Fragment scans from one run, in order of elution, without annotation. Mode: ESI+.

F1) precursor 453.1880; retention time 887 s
    peak_mz  Height [%]
=======================
    95.0961          23
   121.0311          17
   209.2090          18
   210.0911          22
   276.7691          19
   299.3300          62
   311.1481          19
   312.2581         100
   393.3730          19
   435.4080          98

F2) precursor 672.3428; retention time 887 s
    peak_mz  Height [%]
=======================
    86.9940          25
   201.1300         100
   228.2321          52
   328.2601          51
   401.4670          27
   428.1830          53
   544.0930          39
   600.2081          36
   638.4100          29
   656.4971          43

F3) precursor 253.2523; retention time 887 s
    peak_mz  Height [%]
=======================
    56.9341         100
    66.9960          45
    68.9891          72
    81.0121          86
    98.9500          46
   109.1401          71
   123.0920          52
   197.1190          95
   211.0950          36
   236.1501          62

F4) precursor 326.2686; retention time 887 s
    peak_mz  Height [%]
=======================
    57.0310          46
    58.9790          54
    71.0440          14
    95.0360          14
   120.9841          18
   183.0780          23
   269.1400          31
   270.1310         100
   284.3231          55
   298.2581          21

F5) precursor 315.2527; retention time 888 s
    peak_mz  Height [%]
=======================
    56.9540          47
    71.0711          32
    91.0110          74
   117.0320          36
   121.0580          86
   139.0510         100
   148.9870          41
   187.0551          41
   203.1320          75
   226.0891          29

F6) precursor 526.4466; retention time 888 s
    peak_mz  Height [%]
=======================
    66.9910           4
    78.9850           4
    81.0510           4
    91.0411           4
    93.0760           5
   133.0840           5
   227.1130           7
   366.3051           4
   385.2780         100
   426.3940          16

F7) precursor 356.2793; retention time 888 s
    peak_mz  Height [%]
=======================
    56.9551          57
    71.0300          27
    72.9710          33
    89.0530          34
    90.9820          35
   121.0660          64
   133.0730          27
   165.0220          76
   227.0890         100
   286.0040          54

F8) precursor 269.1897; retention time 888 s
    peak_mz  Height [%]
=======================
    54.9381          35
    57.0121          15
    69.0380          17
    81.0161          14
    83.0080          12
    95.0930          15
    97.1350          13
    99.0881         100
   109.0440          12
   213.1250          24

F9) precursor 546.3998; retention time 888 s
    peak_mz  Height [%]
=======================
    86.0780           4
    88.9940           2
   104.0810           9
   119.1380           4
   133.1340           4
   184.0341         100
   184.9841          36
   186.0810          26
   291.1920           3
   528.3010           6

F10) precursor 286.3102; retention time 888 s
    peak_mz  Height [%]
=======================
    57.0121          32
    68.9100          19
    71.0540          12
    83.0530          21
    85.0230          19
    97.0050          17
   123.1160          12
   201.0840          19
   268.3260         100
   269.0840          12

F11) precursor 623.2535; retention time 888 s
    peak_mz  Height [%]
=======================
   175.1330          11
   255.0341           9
   313.1590           8
   369.1581           8
   393.0800          24
   449.1670          10
   525.1310          14
   567.2220         100
   581.2730           7
   623.2590          70

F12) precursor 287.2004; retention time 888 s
    peak_mz  Height [%]
=======================
    68.8991          35
    99.0360          36
   109.0421          31
   111.1450          46
   161.0280          24
   175.0850          28
   180.0020         100
   181.0910          77
   199.0741          20
   269.2101          67

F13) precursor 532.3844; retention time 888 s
    peak_mz  Height [%]
=======================
    89.0180          25
   133.1060         100
   148.9530          36
   166.8651          32
   221.1481          44
   225.1680          46
   239.0031          70
   299.1110          34
   515.2810          31
   516.3420          41

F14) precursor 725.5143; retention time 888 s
    peak_mz  Height [%]
=======================
    89.1040         100
   102.0980          56
   123.1580          34
   133.0610          58
   133.9850          33
   184.0600          36
   202.2220          38
   216.0890          71
   217.0671          31
   298.0070          31

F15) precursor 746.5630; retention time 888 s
    peak_mz  Height [%]
=======================
    71.0660          47
    85.1120          27
    86.9680          20
    89.0420         100
   117.0481          19
   133.1200          72
   177.0770          14
   184.1410          59
   227.0901          21
   539.4960          12

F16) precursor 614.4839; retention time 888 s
    peak_mz  Height [%]
=======================
    85.1171           3
    87.0391           3
    89.0671          12
   133.0990          16
   177.0430           6
   227.1810         100
   271.2200           4
   310.2370           3
   597.3860           2
   614.4750          11

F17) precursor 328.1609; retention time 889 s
    peak_mz  Height [%]
=======================
    97.1250           9
    98.9940          22
   123.1041          11
   202.0511          10
   221.0560          77
   224.8421          16
   225.2210          15
   239.1010         100
   269.2390          20
   310.1341          10

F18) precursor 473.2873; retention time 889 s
    peak_mz  Height [%]
=======================
    59.9540          31
   119.0730          84
   123.1320          31
   133.1130          25
   135.1060          30
   216.1871          52
   260.1830          36
   316.0320          31
   418.2291         100
   456.3030          28

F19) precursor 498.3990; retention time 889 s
    peak_mz  Height [%]
=======================
    56.9610          36
    71.1030          44
    85.0370          57
    89.0011          92
   133.1430         100
   133.9970          28
   177.1060          31
   178.0621          21
   283.1590          20
   481.4940          19

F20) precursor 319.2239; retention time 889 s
    peak_mz  Height [%]
=======================
    57.0761          51
    95.0301          77
    98.9601         100
   109.0470          53
   121.0621          83
   123.0820          65
   148.9980          49
   165.0051          66
   259.0430          46
   301.2520          84

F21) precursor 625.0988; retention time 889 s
    peak_mz  Height [%]
=======================
    86.0070          75
   130.0441          60
   221.0480          63
   222.0721          49
   225.0901          63
   226.0730          44
   239.1030         100
   240.0600          50
   295.0261          45
   296.1100          42

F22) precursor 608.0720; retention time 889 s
    peak_mz  Height [%]
=======================
    68.9560          34
    87.0300          78
   112.0850          20
   129.9431         100
   130.9960          64
   166.9070          16
   226.0851          17
   546.8130          18
   581.1671          16
   591.3260          17

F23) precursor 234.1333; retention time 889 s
    peak_mz  Height [%]
=======================
    54.9571          24
    57.0270          15
    71.0151          14
    83.0970          20
   101.0070          13
   111.0650          62
   129.1331          12
   155.0440          72
   173.1010          90
   217.0370         100

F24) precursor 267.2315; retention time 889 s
    peak_mz  Height [%]
=======================
    56.9390         100
    68.9680          41
    81.0120          44
    95.0640          65
    97.1350          40
    99.0710          45
   109.0331          49
   123.0980          39
   211.2030          43
   225.0880          64

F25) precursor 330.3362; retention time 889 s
    peak_mz  Height [%]
=======================
    91.0061         100
    98.9120          18
   123.0540          18
   148.9030          53
   187.1030          29
   188.2000          51
   241.0401          15
   267.1570          25
   295.0930          16
   312.2491          18

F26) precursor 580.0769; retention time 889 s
    peak_mz  Height [%]
=======================
    74.0070          26
   102.0721         100
   114.9840           4
   132.9980          41
   239.0171           4
   279.1680          12
   287.9100           7
   344.2121           4
   562.0700          14
   562.4521           4

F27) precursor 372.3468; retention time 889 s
    peak_mz  Height [%]
=======================
    56.9661          39
    70.9660          38
    72.9750          39
    83.0741          41
    91.0640          53
   101.0790          55
   111.0340         100
   129.0771          93
   147.0461          62
   286.0610          65

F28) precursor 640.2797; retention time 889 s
    peak_mz  Height [%]
=======================
   184.0531           7
   254.9660           9
   337.3890          11
   392.9900           7
   567.2020          73
   569.2961           6
   622.3391          10
   623.2690         100
   623.7991          11
   640.2780          27

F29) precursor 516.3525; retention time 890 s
    peak_mz  Height [%]
=======================
    86.0691           8
   102.1230           3
   104.1240          63
   146.9651           7
   311.2710           6
   457.2750         100
   516.3590          22

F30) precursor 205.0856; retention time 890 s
    peak_mz  Height [%]
=======================
   119.0781          31
   121.0881          33
   122.0560          30
   124.0700          29
   148.9570          34
   150.0211          66
   164.0131          38
   165.0151         100
   187.9220          26
   191.1410          29

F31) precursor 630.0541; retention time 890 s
    peak_mz  Height [%]
=======================
    86.8721          57
   123.0910          97
   132.9871          51
   195.0080          73
   204.9860          58
   217.1731         100
   272.1530          55
   334.1701          74
   567.0830          64
   613.3830          80

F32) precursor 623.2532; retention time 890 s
    peak_mz  Height [%]
=======================
   149.0300          18
   166.9740          20
   221.0000          61
   225.0201          61
   238.9940         100
   295.1310          52
   299.0140          41
   312.9571          13
   369.0981          38
   568.2050          46

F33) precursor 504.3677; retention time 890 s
    peak_mz  Height [%]
=======================
    88.9941          11
   103.9980          15
   121.1511           8
   133.1500          13
   136.0871          11
   146.9171          61
   290.3040         100
   299.2721          53
   445.2340          90
   486.2080           9

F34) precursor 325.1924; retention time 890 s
    peak_mz  Height [%]
=======================
    56.9050          13
    83.0611           2
    97.1120           4
   109.0680           3
   149.0281           2
   213.0510          22
   269.0421         100
   289.3311           3
   297.0700           3
   307.1670           6

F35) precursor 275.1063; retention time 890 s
    peak_mz  Height [%]
=======================
    56.9621          12
    85.0170          11
    95.0321          14
   105.0350         100
   109.0260          21
   123.0940          14
   149.0920          11
   197.0390          49
   201.1031          17
   257.2510          43

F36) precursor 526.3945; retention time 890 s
    peak_mz  Height [%]
=======================
    79.0220           4
    81.0551           4
    91.0370           3
    93.0461           4
    95.0400           3
   119.1080           4
   131.0930           3
   133.0420           6
   227.1501          36
   385.3200         100

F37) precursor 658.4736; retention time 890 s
    peak_mz  Height [%]
=======================
    85.1000          13
    87.0780          10
    89.0021          44
   104.1020          18
   133.0150          36
   176.9881          22
   227.1440         100
   531.1951          25
   590.3630           7
   641.5320           8

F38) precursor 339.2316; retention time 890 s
    peak_mz  Height [%]
=======================
    56.9491          13
    69.0141          12
    83.1141          10
    95.0700          10
   109.1330           8
   121.1170          10
   175.0230           8
   227.0210          12
   283.1700         100
   321.1650          14

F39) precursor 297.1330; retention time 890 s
    peak_mz  Height [%]
=======================
    54.9791          40
    56.9571          39
    68.9750          34
    71.0360          39
    81.0500          50
    95.0991          45
   133.0961          65
   225.0730          33
   227.0440          93
   297.1300         100

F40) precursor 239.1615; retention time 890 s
    peak_mz  Height [%]
=======================
    56.9491          26
    81.0730          15
    90.9640          29
    95.1020          23
   105.1430          17
   109.0460          16
   119.0300          17
   123.1490          21
   133.0621         100
   221.0810          44

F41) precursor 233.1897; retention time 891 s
    peak_mz  Height [%]
=======================
    56.9421         100
    69.0140          42
    93.0200          43
   107.0720          51
   109.0980          49
   121.0270          75
   135.0231          51
   149.0370          47
   177.1410          79
   191.1010          42

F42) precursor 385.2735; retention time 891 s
    peak_mz  Height [%]
=======================
    72.9941          17
    81.0330          17
    91.0670          29
    93.0620          18
    99.0400          27
   148.9500          21
   221.0461          34
   225.0540         100
   239.0780          38
   299.0280          23

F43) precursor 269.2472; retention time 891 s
    peak_mz  Height [%]
=======================
    54.9750          34
    55.9280          15
    56.9030          45
    68.9700          22
    70.9930          14
    83.0361          14
    98.9990         100
   100.0220          52
   123.0071          16
   157.9890          19

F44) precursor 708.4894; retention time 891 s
    peak_mz  Height [%]
=======================
    71.0340          25
    87.0740         100
    89.0290          75
   121.0541          25
   130.9401          48
   133.0570          62
   164.9940          24
   184.0551          27
   209.2360          24
   219.0921          24

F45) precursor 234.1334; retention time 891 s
    peak_mz  Height [%]
=======================
    54.9710           9
    56.9691         100
    69.0840           9
    81.0411          17
    95.0800          19
   105.0390           9
   109.1170          16
   123.0630          15
   179.0260          93
   217.2240          10

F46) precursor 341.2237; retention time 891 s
    peak_mz  Height [%]
=======================
    66.9830          22
    72.9961          49
    81.0661          14
    85.0560          15
    91.0841          55
    95.0321          16
    99.0170         100
   229.1040          24
   285.2161          68
   324.9540          18

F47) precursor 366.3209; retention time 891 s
    peak_mz  Height [%]
=======================
    57.0181         100
    71.0371          88
    81.1100          10
    83.0260          39
    85.0721          90
    88.9900          28
   133.0650          35
   149.0311           9
   151.0830          20
   349.3551          13

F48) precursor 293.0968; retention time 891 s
    peak_mz  Height [%]
=======================
    81.0320           5
   101.0030          21
   106.9890           6
   109.1391           8
   123.0721         100
   149.0370          31
   197.0210          14
   201.2270           6
   257.1640          15
   275.1631          10

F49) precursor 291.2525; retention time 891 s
    peak_mz  Height [%]
=======================
    57.0300          53
    71.0211          46
    81.0490          48
    88.9520          75
    95.0451          41
   109.0810          47
   120.9800          77
   123.1010          59
   255.2400          74
   273.2071         100

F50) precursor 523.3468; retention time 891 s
    peak_mz  Height [%]
=======================
    86.1180           5
    87.0820           2
   104.0831           3
   184.0511         100
   185.0251          61
   186.0311          70
   187.0430          16
   505.1600           2

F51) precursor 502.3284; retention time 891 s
    peak_mz  Height [%]
=======================
    86.0971         100
    88.0660          77
    89.0720          33
   121.0540          27
   133.0690          45
   162.9880          29
   291.3150          23
   359.0890          26
   361.0851          33
   443.2970          96

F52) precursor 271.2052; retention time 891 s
    peak_mz  Height [%]
=======================
    54.9071          41
    56.9600          57
    68.9831          67
    81.0320          71
    95.0500         100
   109.0540          82
   121.0551          43
   215.1240          45
   229.0900          43
   253.2550          45

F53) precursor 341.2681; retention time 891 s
    peak_mz  Height [%]
=======================
    66.9451          30
    72.9430          54
    81.1030          20
    90.9840          61
    95.0881          19
    99.0870          95
   112.9670          19
   229.1610          31
   285.1650         100
   325.0190          24

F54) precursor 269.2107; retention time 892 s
    peak_mz  Height [%]
=======================
    54.9171          40
    57.0061          19
    69.0370          21
    81.0151          18
    83.0570          16
    95.0711          18
    99.0480         100
   109.0731          15
   121.1300          12
   213.1490          20

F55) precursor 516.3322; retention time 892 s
    peak_mz  Height [%]
=======================
    86.0670           8
   104.0851          61
   146.9641           7
   311.2801           6
   457.1890         100

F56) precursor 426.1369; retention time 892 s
    peak_mz  Height [%]
=======================
    56.9361          33
    71.0500          47
    85.0631          42
    89.1220          66
   133.0651          53
   228.8490          56
   229.1620          50
   271.2040          39
   285.1521          35
   366.1851         100

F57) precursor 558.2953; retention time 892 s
    peak_mz  Height [%]
=======================
    86.1010          23
    89.0470          72
    90.0421          21
   133.0350          67
   134.0410          29
   162.9651          48
   177.0571          24
   372.1551          22
   373.0850          40
   499.2000         100

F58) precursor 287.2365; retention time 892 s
    peak_mz  Height [%]
=======================
    68.9891           5
    81.0290           4
   109.1230           5
   180.0160          48
   181.0531         100
   182.0831          52
   196.0821           3
   253.1041           3
   270.2141           7
   271.2310           3

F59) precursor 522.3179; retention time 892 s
    peak_mz  Height [%]
=======================
    86.0561           3
   184.0990         100
   185.0470          46
   186.0320          30
   504.3451           3

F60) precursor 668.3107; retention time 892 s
    peak_mz  Height [%]
=======================
   102.0410           3
   123.1060           3
   133.1390           2
   184.0370           5
   283.1340           4
   392.2910           2
   539.1951          28
   539.6451           4
   595.2440         100
   651.4330          56

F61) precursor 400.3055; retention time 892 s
    peak_mz  Height [%]
=======================
    56.9170          31
    71.0150          35
    85.0840          20
    88.9810          39
   121.0680          46
   133.0770          26
   165.0200          61
   267.1730          17
   271.0660         100
   277.2030          21

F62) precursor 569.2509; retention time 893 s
    peak_mz  Height [%]
=======================
    86.0790           7
   104.1370          78
   105.1070          19
   184.0980         100
   185.0291          23
   258.0851           2
   551.4090          19

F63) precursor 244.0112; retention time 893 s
    peak_mz  Height [%]
=======================
    54.9081          72
    72.9970          26
    83.1161         100
    84.9610          10
   111.9781          15
   131.9870           8
   160.0200          38
   188.0070          15
   215.9960          14
   226.2191           9

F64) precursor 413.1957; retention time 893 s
    peak_mz  Height [%]
=======================
    69.0331          14
    83.0841          15
   111.0230          19
   119.0790          14
   129.0780          35
   133.0370         100
   135.0381          12
   151.0380           8
   279.0910          15
   313.3600          11

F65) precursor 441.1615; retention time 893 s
    peak_mz  Height [%]
=======================
    71.1030           9
    88.9760          16
    98.9810         100
   119.1541          17
   133.0311          12
   198.9630           8
   203.0800           7
   315.0811           7
   352.1330          40
   381.4140           7

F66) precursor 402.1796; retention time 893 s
    peak_mz  Height [%]
=======================
    99.0311          52
    99.9990          22
   129.0601          84
   148.9660          22
   157.0230          54
   185.0741         100
   225.0270          25
   226.0700          31
   239.9290          23
   296.0870          25

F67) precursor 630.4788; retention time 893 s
    peak_mz  Height [%]
=======================
    71.0740          12
    85.1030          19
    86.9570          11
    89.0851          81
    99.0461          15
   102.0491          14
   117.0420          11
   131.0211          11
   133.1071         100
   177.0780          18

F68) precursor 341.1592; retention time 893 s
    peak_mz  Height [%]
=======================
    54.9470          16
    67.0530          11
    73.0031          52
    81.0960          12
    91.0291          62
    95.0461          12
    99.0051         100
   229.1171          13
   285.1440          53
   324.9630          27

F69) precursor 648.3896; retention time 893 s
    peak_mz  Height [%]
=======================
    85.0850          10
    89.0820           9
   102.1261         100
   102.9721          10
   126.0450          54
   133.0830          17
   279.0951          10
   291.2480          10
   547.3000           7
   648.3881          31

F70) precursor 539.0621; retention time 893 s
    peak_mz  Height [%]
=======================
    61.8920         100
   104.0810          30
   184.1080          34
   298.9570          40
   300.0510          54
   301.2100          41
   302.1170          52
   479.2680          31
   483.1700          31
   506.0771          29

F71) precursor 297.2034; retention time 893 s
    peak_mz  Height [%]
=======================
    54.9530          45
    56.9631          46
    69.0191          33
    71.0720          32
    81.0300          46
    95.0750          48
   133.0660          57
   224.9901          47
   227.0830          84
   297.2040         100

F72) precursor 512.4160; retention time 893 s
    peak_mz  Height [%]
=======================
    88.9930          27
   104.0461         100
   105.1080          25
   133.0540          36
   177.1021          11
   183.9910          93
   185.0520          27
   327.2720          23
   328.2271          25
   495.3930          27

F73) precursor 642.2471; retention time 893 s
    peak_mz  Height [%]
=======================
    88.0620           6
   104.0990          11
   119.0991           5
   134.9700           9
   183.9960          20
   305.9360         100
   521.0710           4
   582.1680           4
   624.2911          18
   625.3980           5

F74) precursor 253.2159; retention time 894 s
    peak_mz  Height [%]
=======================
    56.9791          73
    69.0601          55
    80.9940          69
    83.1110          43
    95.0660         100
    98.9800          46
   109.0591          55
   123.1080          46
   197.0910          60
   211.0800          43

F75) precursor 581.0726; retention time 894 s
    peak_mz  Height [%]
=======================
    60.9831           9
    61.9341          23
   104.1141         100
   521.9650           3
   564.0231          19

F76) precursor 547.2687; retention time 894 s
    peak_mz  Height [%]
=======================
   119.0500         100
   120.1011          60
   121.1490          10
   132.9931           6
   134.0440           3
   165.1360           2
   531.2910           2

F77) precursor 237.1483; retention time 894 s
    peak_mz  Height [%]
=======================
    57.0000          33
    69.0390          14
    83.0960          15
    95.0640          21
   107.1411         100
   121.0350          18
   149.1070          19
   163.0320          14
   181.0800          15
   219.2240          18

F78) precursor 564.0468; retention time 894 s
    peak_mz  Height [%]
=======================
    61.0150           3
    62.0311           7
   104.0650          22
   111.0810           2
   119.0960         100
   129.0580           4
   133.0181          10
   279.1390          11
   413.1700           4
   547.2690           4

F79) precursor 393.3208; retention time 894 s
    peak_mz  Height [%]
=======================
    56.8891          96
    83.0270          45
    85.0611         100
    89.0750          69
   133.1400          45
   148.9901          20
   149.8560          21
   150.9001          33
   337.1031          55
   375.3530          39

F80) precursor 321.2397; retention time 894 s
    peak_mz  Height [%]
=======================
    56.9221         100
    71.0461          88
    81.0680          20
    83.0250          32
    85.0850          94
    89.0400          26
   100.9490          25
   114.9960          18
   123.0720          19
   151.0630          26

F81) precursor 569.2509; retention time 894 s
    peak_mz  Height [%]
=======================
    86.0490           6
    87.0330           5
    89.1141          17
   105.0711          27
   133.0750          16
   183.9841          90
   184.9740          40
   186.0681          18
   227.1131         100
   552.4150          21

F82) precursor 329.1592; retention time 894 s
    peak_mz  Height [%]
=======================
    98.9370          85
   128.9430          40
   156.9030          11
   174.9460           9
   185.0230          10
   187.1880         100
   227.1980          10
   240.0500           9
   269.1750          21
   311.3141          10

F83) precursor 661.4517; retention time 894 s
    peak_mz  Height [%]
=======================
    71.0650          32
    87.0960          31
    89.0300         100
   121.0710          17
   133.0940          78
   147.1050          15
   165.0730          15
   177.0700          22
   247.2030          38
   291.2480          46

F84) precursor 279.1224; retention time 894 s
    peak_mz  Height [%]
=======================
    57.0131          14
    69.0750           3
    81.0690           3
    83.0431           4
    86.9771           2
    95.1200           4
   109.1410           2
   121.0971           2
   133.1040           4
   149.0390         100

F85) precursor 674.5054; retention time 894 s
    peak_mz  Height [%]
=======================
    70.9770          18
    85.0600          25
    86.9680          18
    89.0900         100
   133.0441          76
   177.1060          23
   184.0250          41
   399.3100          22
   526.4740          17
   600.2631          16

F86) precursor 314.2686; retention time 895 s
    peak_mz  Height [%]
=======================
    57.0230           6
    81.0230          30
    91.0350         100
    92.0770          60
    95.0210           4
    99.0830           5
   148.9951          50
   150.0251          32
   225.0621          64
   279.1841           6

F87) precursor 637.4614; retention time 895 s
    peak_mz  Height [%]
=======================
    89.0670         100
   133.0240          90
   134.1160          49
   135.0331          36
   165.0170          27
   291.3010          35
   292.1901          54
   525.1050          28
   581.2930          68
   620.5730          28

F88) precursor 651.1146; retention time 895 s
    peak_mz  Height [%]
=======================
    88.0591          87
   113.0920          78
   156.0470          44
   184.1300          66
   457.3220          44
   540.2080          71
   583.8000          57
   596.2211          75
   599.3190          55
   634.2631         100

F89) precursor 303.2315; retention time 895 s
    peak_mz  Height [%]
=======================
    55.0050           6
    69.0250          42
    83.0731           4
    99.0370           4
   109.1290           4
   111.1070         100
   113.0840          10
   215.0810           6
   216.0520           5
   286.1000           4

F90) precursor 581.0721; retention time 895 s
    peak_mz  Height [%]
=======================
    60.9360          14
    61.9841          32
    62.9710           3
   104.0461         100
   104.9520          29
   382.2860           3
   522.8760           4
   526.3730           3
   565.1301          24

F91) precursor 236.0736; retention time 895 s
    peak_mz  Height [%]
=======================
    57.0410          24
    58.0131          11
    77.0301          10
    95.0640          48
   104.0500          11
   105.0370          11
   140.9220          53
   178.9930          12
   180.1111          25
   219.0110         100

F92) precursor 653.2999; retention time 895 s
    peak_mz  Height [%]
=======================
   391.1230           6
   447.1520           3
   523.2390          26
   525.2191           5
   579.3040          74
   581.3040           8
   593.2241           2
   635.3380         100

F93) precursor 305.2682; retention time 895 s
    peak_mz  Height [%]
=======================
    56.9220         100
    71.0150          75
    83.0441          34
    85.1200          66
    95.0570          28
   109.0250          25
   111.0721          27
   121.0480          28
   123.1431          24
   287.1530          78

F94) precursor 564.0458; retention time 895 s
    peak_mz  Height [%]
=======================
    61.9431           6
   104.0270          12
   105.0480           5
   119.0711         100
   120.0800          39
   129.0381           5
   133.0421          11
   279.1510           9
   280.1480           7
   548.2610           6

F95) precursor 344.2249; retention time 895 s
    peak_mz  Height [%]
=======================
    73.0450          38
    91.0240          36
   105.0240          52
   163.0800         100
   186.9350          60
   232.9660          40
   248.9780          55
   269.2090          33
   282.3430          33
   325.1771          89

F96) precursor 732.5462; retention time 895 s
    peak_mz  Height [%]
=======================
    71.0350          41
    85.0891          51
    86.9790          14
    89.0110         100
    99.0621          10
   131.1461           9
   133.0350          73
   177.1170          29
   184.1360           9
   459.2960          12

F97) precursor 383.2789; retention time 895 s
    peak_mz  Height [%]
=======================
    70.9910           8
    89.0180          12
    95.0390          10
   109.0971           8
   119.1470         100
   121.0230          20
   164.9621           9
   197.0191           9
   213.0650           9
   365.1821          12

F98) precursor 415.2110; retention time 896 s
    peak_mz  Height [%]
=======================
   117.0390           6
   119.0660         100
   120.0710          61
   121.0650          19
   123.0920           6
   305.0400           7
   357.1810           7
   361.1601           8
   381.2600          22
   399.2960           5

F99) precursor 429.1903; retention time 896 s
    peak_mz  Height [%]
=======================
    73.0711          22
    91.0640          19
    98.9501          51
   133.0540          99
   149.0110          22
   203.0760          48
   204.0690          37
   205.0310          29
   341.0820          17
   358.8961         100

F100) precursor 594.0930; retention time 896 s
    peak_mz  Height [%]
=======================
    86.0060          19
    98.0080         100
   116.0370          31
   146.9790          74
   184.1560          14
   411.2810          68
   489.1960          17
   535.2711          78
   575.8270          13
   576.2150          13

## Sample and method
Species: Homo sapiens
Acquired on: Orbitrap Eclipse
Study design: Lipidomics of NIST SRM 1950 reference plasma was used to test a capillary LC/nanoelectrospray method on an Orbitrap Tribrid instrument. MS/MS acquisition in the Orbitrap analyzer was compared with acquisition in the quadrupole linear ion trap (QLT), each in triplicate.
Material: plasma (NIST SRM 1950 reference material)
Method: MS/MS in quadrupole linear ion trap
Dataset: Maximizing MS/MS Acquisition for Lipidomics Using Capillary Separation and Orbitrap Tribrid Mass Spectrometer
Tags: lipidomics, nanoLC, tribrid instrument
